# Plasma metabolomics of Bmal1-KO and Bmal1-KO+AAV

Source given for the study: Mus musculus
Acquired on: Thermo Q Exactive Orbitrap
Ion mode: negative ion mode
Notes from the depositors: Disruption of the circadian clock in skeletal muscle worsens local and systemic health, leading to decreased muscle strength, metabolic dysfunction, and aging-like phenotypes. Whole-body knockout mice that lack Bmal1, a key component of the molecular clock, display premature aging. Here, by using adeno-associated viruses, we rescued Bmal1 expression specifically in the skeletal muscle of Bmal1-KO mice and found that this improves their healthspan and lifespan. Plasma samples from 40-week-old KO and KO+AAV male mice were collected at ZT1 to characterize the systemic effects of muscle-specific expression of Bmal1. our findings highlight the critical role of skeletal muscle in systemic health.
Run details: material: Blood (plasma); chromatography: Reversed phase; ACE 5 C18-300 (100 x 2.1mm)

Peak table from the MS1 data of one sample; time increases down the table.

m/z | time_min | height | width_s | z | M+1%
281.003 | 0.79 | 5.0e5 | 3 | - | -
211.001 | 0.79 | 4.9e5 | 1 | - | -
105.019 | 0.79 | 4.3e5 | 2 | - | -
364.895 | 0.79 | 3.8e5 | 2 | - | -
156.925 | 0.79 | 1.5e5 | 2 | - | -
288.965 | 0.80 | 6.5e5 | 3 | - | -
103.003 | 0.80 | 6.1e5 | 4 | - | -
154.012 | 0.80 | 6.0e5 | 2 | - | -
277.033 | 0.80 | 5.3e5 | 2 | - | -
96.969 | 0.80 | 4.7e5 | 3 | - | -
345.858 | 0.80 | 4.4e5 | 2 | - | -
205.962 | 0.80 | 4.3e5 | 1 | - | -
287.900 | 0.80 | 4.1e5 | 3 | - | -
403.818 | 0.80 | 1.5e5 | 2 | - | -
227.944 | 0.80 | 7.3e5 | 2 | - | -
285.903 | 0.80 | 6.2e5 | 2 | - | -
154.928 | 0.80 | 4.8e5 | 3 | - | -
209.030 | 0.80 | 4.8e5 | 2 | - | -
187.037 | 0.80 | 4.7e5 | 3 | - | -
271.926 | 0.80 | 4.3e5 | 2 | - | -
126.987 | 0.80 | 4.0e5 | 2 | - | -
205.052 | 0.80 | 3.5e5 | 1 | - | -
229.942 | 0.80 | 3.3e5 | 3 | - | -
275.054 | 0.80 | 3.2e5 | 1 | - | -
286.060 | 0.80 | 3.1e5 | 2 | - | -
233.042 | 0.80 | 2.9e5 | 3 | - | -
350.917 | 0.80 | 2.9e5 | 3 | - | -
217.361 | 0.81 | 8.0e5 | 2 | - | -
182.950 | 0.81 | 4.9e5 | 4 | - | -
259.039 | 0.81 | 4.3e5 | 2 | - | -
240.032 | 0.81 | 3.4e5 | 2 | - | -
219.044 | 0.81 | 2.6e5 | 3 | - | -
547.167 | 0.81 | 1.8e5 | 1 | - | -
365.089 | 0.81 | 1.3e5 | 1 | - | -
403.082 | 0.81 | 3.3e5 | 1 | - | -
552.551 | 0.81 | 2.9e5 | 1 | - | -
472.626 | 0.81 | 1.3e5 | 2 | - | -
216.701 | 0.81 | 5.6e5 | 1 | - | -
576.563 | 0.81 | 2.5e5 | 1 | - | -
189.034 | 0.81 | 1.5e5 | 1 | - | -
327.887 | 0.81 | 1.3e5 | 1 | - | -
548.556 | 0.81 | 1.2e5 | 2 | - | -
245.042 | 0.82 | 6.8e5 | 5 | - | -
409.986 | 0.82 | 4.9e5 | 2 | - | -
352.028 | 0.82 | 4.8e5 | 2 | - | -
204.004 | 0.82 | 4.2e5 | 3 | - | -
243.025 | 0.82 | 3.0e5 | 2 | - | -
467.944 | 0.82 | 3.0e5 | 2 | - | -
532.582 | 0.82 | 3.0e5 | 2 | - | -
125.995 | 0.82 | 2.7e5 | 3 | - | -
416.895 | 0.82 | 2.5e5 | 4 | - | -
141.019 | 0.82 | 2.5e5 | 2 | - | -
272.992 | 0.82 | 1.9e5 | 2 | - | -
378.675 | 0.82 | 1.2e5 | 2 | - | -
532.812 | 0.82 | 1.1e5 | 2 | - | -
323.078 | 0.82 | 3.5e5 | 3 | - | -
175.072 | 0.82 | 3.1e5 | 3 | - | -
210.954 | 0.82 | 2.8e5 | 1 | - | -
425.064 | 0.82 | 2.8e5 | 1 | - | -
606.514 | 0.82 | 2.2e5 | 2 | - | -
350.030 | 0.82 | 6.7e5 | 2 | - | -
207.050 | 0.82 | 5.3e5 | 3 | - | -
425.960 | 0.82 | 2.7e5 | 2 | - | -
472.857 | 0.82 | 1.2e5 | 2 | - | -
342.963 | 0.83 | 3.1e5 | 3 | - | -
483.918 | 0.83 | 2.9e5 | 2 | - | -
594.535 | 0.83 | 2.9e5 | 1 | - | -
225.986 | 0.83 | 2.7e5 | 3 | - | -
592.538 | 0.83 | 2.3e5 | 3 | - | -
518.606 | 0.83 | 2.3e5 | 1 | - | -
400.922 | 0.83 | 2.3e5 | 4 | - | -
398.924 | 0.83 | 2.1e5 | 3 | - | -
368.002 | 0.83 | 1.1e5 | 2 | - | -
464.641 | 0.83 | 1.1e5 | 2 | - | -
251.035 | 0.83 | 1.0e5 | 2 | - | -
407.989 | 0.83 | 4.5e5 | 2 | - | -
465.948 | 0.83 | 2.3e5 | 2 | - | -
138.970 | 0.83 | 2.3e5 | 1 | - | -
541.877 | 0.83 | 2.1e5 | 1 | - | -
474.854 | 0.83 | 1.8e5 | 3 | - | -
423.962 | 0.83 | 1.8e5 | 3 | - | -
276.999 | 0.83 | 4.3e5 | 4 | - | -
259.051 | 0.83 | 4.1e5 | 2 | - | -
162.048 | 0.83 | 2.8e5 | 2 | - | -
184.946 | 0.83 | 2.3e5 | 3 | - | -
414.898 | 0.83 | 2.1e5 | 3 | - | -
596.532 | 0.83 | 1.9e5 | 1 | - | -
181.060 | 0.83 | 1.8e5 | 4 | - | -
458.880 | 0.83 | 1.6e5 | 2 | - | -
272.978 | 0.83 | 1.5e5 | 1 | - | -
499.824 | 0.83 | 1.4e5 | 1 | - | -
279.089 | 0.83 | 3.2e5 | 2 | - | -
481.852 | 0.83 | 1.9e5 | 2 | - | -
278.996 | 0.83 | 1.9e5 | 2 | - | -
239.114 | 0.83 | 1.6e5 | 2 | - | -
483.850 | 0.83 | 1.5e5 | 2 | - | -
481.921 | 0.83 | 1.5e5 | 1 | - | -
516.608 | 0.83 | 1.5e5 | 2 | - | -
382.720 | 0.83 | 1.4e5 | 3 | - | -
258.056 | 0.84 | 5.3e5 | 6 | - | -
292.002 | 0.84 | 5.3e5 | 3 | - | -
121.944 | 0.84 | 4.4e5 | 3 | - | -
248.021 | 0.84 | 4.0e5 | 3 | - | -
185.056 | 0.84 | 3.3e5 | 6 | - | -
363.938 | 0.84 | 3.2e5 | 3 | - | -
354.152 | 0.84 | 2.3e5 | 1 | - | -
315.094 | 0.84 | 2.0e5 | 2 | - | -
146.966 | 0.84 | 1.9e5 | 2 | - | -
262.029 | 0.84 | 1.7e5 | 2 | - | -
307.114 | 0.84 | 1.5e5 | 3 | - | -
541.808 | 0.84 | 1.3e5 | 1 | - | -
539.810 | 0.84 | 1.2e5 | 2 | - | -
290.005 | 0.84 | 8.1e5 | 3 | - | -
302.100 | 0.84 | 4.2e5 | 2 | - | -
164.038 | 0.84 | 3.5e5 | 2 | - | -
272.053 | 0.84 | 3.3e5 | 3 | - | -
307.975 | 0.84 | 2.9e5 | 3 | - | -
120.012 | 0.84 | 2.2e5 | 2 | - | -
407.919 | 0.84 | 2.0e5 | 3 | - | -
90.027 | 0.84 | 1.7e5 | 4 | - | -
590.541 | 0.84 | 1.6e5 | 3 | - | -
351.957 | 0.84 | 1.6e5 | 2 | - | -
229.047 | 0.84 | 1.5e5 | 3 | - | -
405.922 | 0.84 | 1.5e5 | 3 | - | -
178.886 | 0.84 | 1.5e5 | 1 | - | -
176.889 | 0.84 | 1.4e5 | 2 | - | -
250.018 | 0.84 | 1.4e5 | 2 | - | -
367.932 | 0.84 | 1.3e5 | 2 | - | -
141.980 | 0.84 | 1.1e5 | 2 | - | -
298.981 | 0.84 | 6.0e5 | 4 | - | -
187.019 | 0.84 | 4.8e5 | 4 | - | -
340.966 | 0.84 | 4.4e5 | 4 | - | -
347.964 | 0.84 | 3.9e5 | 3 | - | -
305.979 | 0.84 | 3.8e5 | 3 | - | -
349.960 | 0.84 | 3.7e5 | 3 | - | -
423.893 | 0.84 | 2.9e5 | 3 | - | -
333.059 | 0.84 | 2.7e5 | 6 | - | -
171.006 | 0.84 | 2.6e5 | 1 | - | -
358.936 | 0.84 | 2.1e5 | 5 | - | -
421.896 | 0.84 | 1.9e5 | 3 | - | -
187.072 | 0.84 | 1.4e5 | 2 | - | -
425.891 | 0.84 | 1.4e5 | 2 | - | -
175.085 | 0.84 | 1.3e5 | 3 | - | -
578.560 | 0.84 | 1.2e5 | 3 | - | -
439.868 | 0.84 | 1.2e5 | 2 | - | -
490.828 | 0.84 | 1.2e5 | 2 | - | -
381.909 | 0.84 | 1.1e5 | 2 | - | -
220.983 | 0.84 | 1.1e5 | 1 | - | -
144.030 | 0.84 | 1.0e5 | 2 | - | -
263.022 | 0.85 | 7.0e5 | 4 | - | -
216.000 | 0.85 | 4.2e5 | 3 | - | -
365.935 | 0.85 | 3.5e5 | 3 | - | -
356.940 | 0.85 | 3.4e5 | 4 | - | -
201.053 | 0.85 | 2.9e5 | 2 | - | -
194.985 | 0.85 | 2.2e5 | 3 | - | -
294.000 | 0.85 | 1.1e5 | 1 | - | -
479.855 | 0.85 | 1.1e5 | 2 | - | -
437.869 | 0.85 | 1.0e5 | 2 | - | -
220.006 | 0.85 | 1.0e5 | 2 | - | -
192.988 | 0.85 | 8.1e5 | 3 | - | -
72.992 | 0.85 | 8.1e5 | 3 | - | -
377.085 | 0.85 | 4.2e5 | 3 | 1 | 12
154.062 | 0.85 | 3.8e5 | 7 | - | -
120.928 | 0.85 | 1.5e5 | 2 | - | -
550.553 | 0.85 | 1.3e5 | 4 | - | -
212.022 | 0.85 | 1.0e5 | 2 | - | -
184.863 | 0.85 | 3.2e5 | 3 | - | -
244.040 | 0.85 | 1.5e5 | 2 | - | -
115.003 | 0.86 | 7.7e5 | 3 | - | -
306.931 | 0.86 | 4.9e5 | 2 | - | -
242.042 | 0.86 | 4.1e5 | 2 | - | -
178.975 | 0.86 | 3.0e5 | 2 | - | -
196.842 | 0.86 | 1.9e5 | 3 | - | -
180.972 | 0.86 | 1.2e5 | 2 | - | -
186.860 | 0.86 | 1.2e5 | 2 | - | -
201.802 | 0.86 | 1.1e5 | 2 | - | -
186.025 | 0.86 | 1.0e5 | 1 | - | -
195.811 | 0.86 | 7.1e5 | 5 | - | -
199.805 | 0.86 | 4.2e5 | 5 | - | -
308.098 | 0.86 | 2.0e5 | 3 | - | -
198.840 | 0.86 | 1.5e5 | 3 | - | -
347.994 | 0.86 | 1.3e5 | 2 | - | -
360.928 | 0.86 | 1.1e5 | 2 | - | -
111.020 | 0.86 | 1.0e5 | 2 | - | -
312.997 | 0.86 | 1.0e5 | 2 | - | -
351.140 | 0.87 | 3.2e5 | 3 | - | -
344.953 | 0.87 | 1.8e5 | 3 | - | -
332.909 | 0.87 | 1.6e5 | 3 | - | -
476.847 | 0.87 | 1.1e5 | 3 | - | -
290.924 | 0.87 | 6.5e5 | 3 | - | -
146.946 | 0.87 | 5.6e5 | 6 | - | -
164.836 | 0.87 | 2.7e5 | 3 | - | -
203.021 | 0.87 | 1.8e5 | 4 | - | -
362.924 | 0.87 | 1.3e5 | 2 | - | -
312.924 | 0.87 | 1.3e5 | 3 | - | -
327.921 | 0.87 | 1.2e5 | 2 | - | -
284.949 | 0.87 | 1.1e5 | 2 | - | -
162.839 | 0.87 | 8.6e5 | 3 | - | -
158.033 | 0.87 | 8.6e5 | 3 | - | -
104.953 | 0.87 | 5.7e5 | 7 | - | -
97.004 | 0.87 | 5.2e5 | 3 | - | -
230.969 | 0.87 | 2.8e5 | 3 | - | -
166.029 | 0.87 | 2.5e5 | 3 | - | -
304.901 | 0.87 | 2.2e5 | 3 | - | -
346.886 | 0.87 | 2.2e5 | 3 | - | -
231.062 | 0.87 | 1.6e5 | 3 | - | -
125.035 | 0.87 | 1.3e5 | 2 | - | -
404.909 | 0.87 | 1.3e5 | 2 | - | -
418.889 | 0.87 | 1.2e5 | 4 | - | -
402.913 | 0.87 | 1.1e5 | 2 | - | -
533.744 | 0.87 | 1.1e5 | 1 | - | -
152.048 | 0.88 | 6.4e5 | 3 | - | -
140.010 | 0.88 | 4.7e5 | 2 | - | -
160.061 | 0.88 | 4.0e5 | 5 | - | -
239.064 | 0.88 | 3.4e5 | 4 | - | -
154.045 | 0.88 | 2.7e5 | 3 | - | -
278.829 | 0.88 | 2.4e5 | 5 | - | -
229.036 | 0.88 | 2.4e5 | 2 | - | -
324.904 | 0.88 | 2.2e5 | 2 | - | -
326.901 | 0.88 | 2.0e5 | 3 | - | -
148.943 | 0.88 | 2.0e5 | 6 | - | -
306.899 | 0.88 | 1.8e5 | 2 | - | -
346.950 | 0.88 | 1.7e5 | 2 | - | -
351.057 | 0.88 | 1.5e5 | 2 | - | -
186.978 | 0.88 | 1.4e5 | 2 | - | -
134.894 | 0.88 | 1.3e5 | 3 | - | -
276.948 | 0.88 | 1.2e5 | 2 | - | -
341.898 | 0.88 | 1.1e5 | 2 | - | -
519.768 | 0.88 | 1.0e5 | 2 | - | -
308.930 | 0.88 | 3.7e5 | 3 | - | -
310.927 | 0.88 | 3.5e5 | 3 | - | -
259.022 | 0.88 | 2.8e5 | 5 | - | -
218.874 | 0.88 | 2.7e5 | 6 | - | -
330.912 | 0.88 | 2.1e5 | 2 | - | -
348.883 | 0.88 | 2.1e5 | 3 | - | -
286.994 | 0.88 | 1.6e5 | 3 | - | -
420.883 | 0.88 | 1.5e5 | 2 | - | -
292.922 | 0.88 | 1.4e5 | 3 | - | -
267.965 | 0.88 | 1.3e5 | 2 | - | -
232.966 | 0.88 | 1.2e5 | 2 | - | -
280.826 | 0.88 | 1.2e5 | 4 | - | -
343.895 | 0.88 | 1.1e5 | 2 | - | -
478.842 | 0.88 | 1.0e5 | 2 | - | -
153.030 | 0.88 | 6.1e5 | 3 | - | -
276.832 | 0.88 | 2.1e5 | 5 | - | -
297.023 | 0.88 | 1.9e5 | 3 | - | -
238.832 | 0.88 | 1.9e5 | 4 | - | -
250.973 | 0.88 | 1.5e5 | 2 | - | -
339.140 | 0.88 | 1.4e5 | 3 | - | -
517.770 | 0.88 | 1.4e5 | 2 | - | -
269.962 | 0.88 | 1.1e5 | 3 | - | -
237.014 | 0.89 | 1.3e5 | 3 | - | -
162.077 | 0.89 | 1.2e5 | 2 | - | -
335.146 | 0.89 | 1.1e5 | 2 | - | -
284.057 | 0.89 | 1.1e5 | 4 | - | -
103.040 | 0.89 | 1.0e5 | 5 | - | -
200.965 | 0.89 | 5.4e5 | 6 | - | -
130.022 | 0.89 | 3.8e5 | 3 | 1 | 17
292.806 | 0.89 | 1.6e5 | 5 | - | -
236.845 | 0.89 | 1.3e5 | 5 | - | -
163.061 | 0.89 | 1.1e5 | 3 | - | -
152.002 | 0.89 | 7.7e5 | 3 | - | -
82.953 | 0.89 | 6.2e5 | 3 | - | -
294.803 | 0.89 | 2.3e5 | 5 | - | -
84.951 | 0.89 | 2.2e5 | 3 | - | -
286.955 | 0.89 | 1.9e5 | 4 | - | -
305.036 | 0.89 | 1.8e5 | 6 | - | -
257.063 | 0.89 | 1.3e5 | 3 | - | -
174.046 | 0.90 | 7.7e5 | 2 | - | -
176.042 | 0.90 | 5.3e5 | 2 | - | -
189.088 | 0.90 | 4.3e5 | 4 | - | -
85.029 | 0.90 | 3.6e5 | 3 | - | -
184.074 | 0.90 | 1.6e5 | 2 | - | -
291.960 | 0.90 | 1.5e5 | 2 | - | -
296.801 | 0.90 | 1.3e5 | 5 | - | -
349.918 | 0.90 | 1.0e5 | 2 | - | -
228.996 | 0.90 | 4.7e5 | 4 | - | -
248.978 | 0.90 | 2.4e5 | 4 | - | -
234.848 | 0.90 | 1.5e5 | 5 | - | -
178.040 | 0.90 | 1.1e5 | 2 | - | -
302.928 | 0.90 | 1.1e5 | 2 | - | -
307.934 | 0.90 | 1.0e5 | 2 | - | -
220.936 | 0.90 | 1.0e5 | 2 | - | -
162.978 | 0.90 | 7.7e5 | 3 | - | -
183.006 | 0.90 | 5.4e5 | 3 | - | -
164.975 | 0.90 | 2.6e5 | 3 | - | -
220.871 | 0.90 | 2.3e5 | 5 | - | -
110.970 | 0.90 | 2.3e5 | 5 | - | -
362.995 | 0.90 | 1.1e5 | 4 | - | -
244.970 | 0.90 | 1.1e5 | 3 | - | -
285.082 | 0.91 | 3.8e5 | 2 | - | -
157.012 | 0.91 | 2.6e5 | 2 | - | -
356.987 | 0.91 | 1.8e5 | 4 | - | -
343.009 | 0.91 | 1.1e5 | 4 | - | -
260.071 | 0.91 | 1.0e5 | 2 | - | -
341.013 | 0.91 | 2.6e5 | 4 | - | -
185.003 | 0.91 | 1.7e5 | 3 | - | -
254.981 | 0.91 | 1.4e5 | 4 | - | -
207.004 | 0.91 | 1.1e5 | 3 | - | -
110.975 | 0.91 | 4.7e5 | 4 | - | -
258.074 | 0.91 | 3.1e5 | 6 | - | -
180.034 | 0.91 | 2.3e5 | 3 | - | -
114.019 | 0.91 | 1.8e5 | 3 | - | -
319.079 | 0.91 | 1.2e5 | 2 | - | -
299.028 | 0.92 | 2.8e5 | 5 | - | -
300.039 | 0.92 | 2.0e5 | 5 | - | -
394.182 | 0.92 | 1.4e5 | 2 | - | -
432.957 | 0.92 | 1.3e5 | 2 | - | -
622.809 | 0.92 | 1.2e5 | 1 | - | -
173.008 | 0.92 | 1.0e5 | 4 | - | -
184.986 | 0.92 | 5.3e5 | 2 | - | -
255.072 | 0.92 | 3.3e5 | 2 | - | -
468.935 | 0.92 | 3.3e5 | 2 | - | -
450.963 | 0.92 | 3.2e5 | 2 | - | -
482.911 | 0.92 | 2.2e5 | 2 | - | -
275.054 | 0.92 | 2.2e5 | 2 | - | -
472.946 | 0.92 | 1.9e5 | 2 | - | -
490.916 | 0.92 | 1.6e5 | 2 | - | -
166.975 | 0.92 | 1.6e5 | 2 | - | -
548.875 | 0.92 | 1.3e5 | 2 | - | -
526.892 | 0.92 | 1.1e5 | 2 | - | -
504.893 | 0.92 | 1.1e5 | 1 | - | -
357.028 | 0.93 | 8.3e5 | 2 | 1 | 13
386.998 | 0.93 | 6.4e5 | 2 | - | -
132.967 | 0.93 | 5.8e5 | 2 | - | -
466.938 | 0.93 | 4.4e5 | 2 | - | -
414.987 | 0.93 | 3.8e5 | 2 | - | -
488.919 | 0.93 | 2.2e5 | 2 | - | -
452.961 | 0.93 | 1.9e5 | 2 | - | -
154.919 | 0.93 | 1.6e5 | 4 | - | -
416.985 | 0.93 | 1.5e5 | 3 | - | -
474.944 | 0.93 | 1.5e5 | 2 | - | -
546.877 | 0.93 | 1.4e5 | 2 | - | -
731.037 | 0.93 | 1.2e5 | 1 | - | -
768.996 | 0.93 | 1.2e5 | 1 | - | -
371.023 | 0.93 | 5.5e5 | 2 | 1 | 15
320.076 | 0.93 | 4.4e5 | 2 | 1 | 18
430.961 | 0.93 | 3.7e5 | 2 | 1 | 16
709.057 | 0.93 | 2.8e5 | 2 | - | -
484.908 | 0.93 | 1.6e5 | 2 | - | -
186.983 | 0.93 | 1.4e5 | 2 | - | -
373.002 | 0.93 | 5.0e5 | 2 | - | -
424.952 | 0.93 | 3.5e5 | 2 | - | -
134.964 | 0.93 | 2.0e5 | 2 | - | -
426.950 | 0.93 | 1.5e5 | 2 | - | -
575.144 | 0.93 | 1.4e5 | 2 | - | -
349.041 | 0.93 | 1.3e5 | 2 | - | -
223.023 | 0.93 | 1.3e5 | 2 | - | -
446.935 | 0.93 | 1.1e5 | 2 | - | -
404.969 | 0.93 | 1.1e5 | 2 | - | -
747.010 | 0.93 | 1.1e5 | 1 | - | -
347.074 | 0.93 | 1.0e5 | 4 | - | -
187.047 | 0.94 | 4.2e5 | 2 | - | -
687.074 | 0.94 | 3.7e5 | 2 | 1 | 26
671.100 | 0.94 | 3.5e5 | 2 | - | -
402.972 | 0.94 | 2.3e5 | 2 | - | -
681.065 | 0.94 | 2.2e5 | 2 | - | -
388.996 | 0.94 | 2.2e5 | 2 | - | -
725.031 | 0.94 | 1.7e5 | 2 | - | -
366.995 | 0.94 | 1.6e5 | 2 | - | -
703.050 | 0.94 | 1.6e5 | 2 | - | -
693.083 | 0.94 | 1.5e5 | 2 | - | -
189.021 | 0.94 | 1.2e5 | 2 | - | -
460.060 | 0.94 | 1.1e5 | 2 | - | -
629.142 | 0.94 | 1.0e5 | 2 | - | -
233.077 | 0.94 | 8.4e5 | 4 | - | -
649.119 | 0.94 | 7.6e5 | 3 | 1 | 23
665.093 | 0.94 | 7.5e5 | 2 | 1 | 25
298.093 | 0.94 | 4.5e5 | 2 | 1 | 18
367.104 | 0.94 | 4.0e5 | 2 | - | -
352.967 | 0.94 | 3.4e5 | 2 | - | -
158.014 | 0.94 | 2.4e5 | 1 | - | -
264.053 | 0.94 | 2.2e5 | 1 | - | -
354.964 | 0.94 | 2.1e5 | 1 | - | -
370.937 | 0.94 | 1.8e5 | 1 | - | -
238.039 | 0.94 | 1.5e5 | 2 | - | -
441.015 | 0.94 | 1.2e5 | 2 | - | -
426.898 | 0.94 | 1.1e5 | 1 | - | -
366.107 | 0.94 | 1.0e5 | 1 | - | -
159.010 | 0.94 | 6.5e5 | 2 | - | -
121.029 | 0.94 | 1.8e5 | 8 | - | -
595.084 | 0.94 | 1.8e5 | 1 | - | -
979.163 | 0.94 | 1.7e5 | 2 | - | -
425.043 | 0.94 | 1.7e5 | 2 | - | -
190.072 | 0.94 | 1.5e5 | 5 | - | -
384.913 | 0.94 | 1.2e5 | 1 | - | -
310.982 | 0.95 | 6.6e5 | 2 | - | -
263.058 | 0.95 | 5.2e5 | 2 | - | -
368.939 | 0.95 | 2.9e5 | 2 | - | -
611.060 | 0.95 | 2.3e5 | 2 | - | -
127.088 | 0.95 | 2.1e5 | 1 | - | -
229.083 | 0.95 | 1.8e5 | 3 | - | -
277.037 | 0.95 | 1.7e5 | 1 | - | -
167.046 | 0.95 | 1.2e5 | 1 | - | -
919.127 | 0.95 | 1.1e5 | 1 | - | -
589.076 | 0.95 | 8.6e5 | 2 | 1 | 18
573.103 | 0.95 | 8.3e5 | 2 | 1 | 24
289.001 | 0.95 | 3.3e5 | 2 | - | -
152.986 | 0.95 | 2.9e5 | 2 | - | -
925.126 | 0.95 | 2.3e5 | 1 | - | -
